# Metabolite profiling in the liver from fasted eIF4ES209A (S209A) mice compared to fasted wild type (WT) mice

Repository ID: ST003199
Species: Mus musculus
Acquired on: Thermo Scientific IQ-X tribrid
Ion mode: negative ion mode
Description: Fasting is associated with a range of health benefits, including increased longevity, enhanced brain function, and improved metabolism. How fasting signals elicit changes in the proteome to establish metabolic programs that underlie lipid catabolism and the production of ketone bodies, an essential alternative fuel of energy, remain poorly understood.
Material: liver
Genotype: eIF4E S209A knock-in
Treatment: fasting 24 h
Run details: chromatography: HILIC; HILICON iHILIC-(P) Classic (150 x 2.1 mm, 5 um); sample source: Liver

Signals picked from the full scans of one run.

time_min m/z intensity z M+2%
10.33 504.930 1.4e4 - -
10.35 506.573 1.1e4 - -
10.35 463.999 1.0e4 - -
10.38 91.030 4.9e4 - -
10.38 196.895 4.0e4 - -
10.38 219.051 3.2e4 - -
10.38 301.531 1.4e4 - -
10.38 626.051 1.2e4 - -
10.38 145.051 1.0e4 - -
10.38 188.056 8.8e3 - -
10.38 347.135 7.9e3 - -
10.41 189.040 5.8e4 1 -
10.41 116.983 3.4e4 - -
10.41 296.044 1.1e4 - -
10.41 363.034 8.5e3 - -
10.43 773.197 6.3e4 1 13
10.43 157.014 5.3e4 - -
10.43 386.095 2.5e4 - -
10.43 262.057 1.7e4 - -
10.43 194.946 1.5e4 - -
10.43 307.151 1.1e4 - -
10.46 366.026 8.3e3 - -
10.49 187.025 7.8e4 1 -
10.49 125.024 4.2e4 - -
10.49 143.035 3.5e4 - -
10.49 90.010 1.9e4 - -
10.49 145.014 1.8e4 - -
10.49 99.045 1.3e4 - -
10.51 297.065 6.7e4 1 -
10.51 765.099 4.4e4 2 -
10.51 509.731 1.4e4 3 -
10.51 93.019 1.3e4 - -
10.51 205.046 1.0e4 - -
10.51 205.045 9.4e3 - -
10.54 382.046 1.3e4 - -
10.56 304.061 1.0e5 - -
10.56 184.000 2.5e4 - -
10.59 235.046 1.1e5 1 -
10.59 625.186 3.7e4 1 -
10.59 217.035 1.7e4 - -
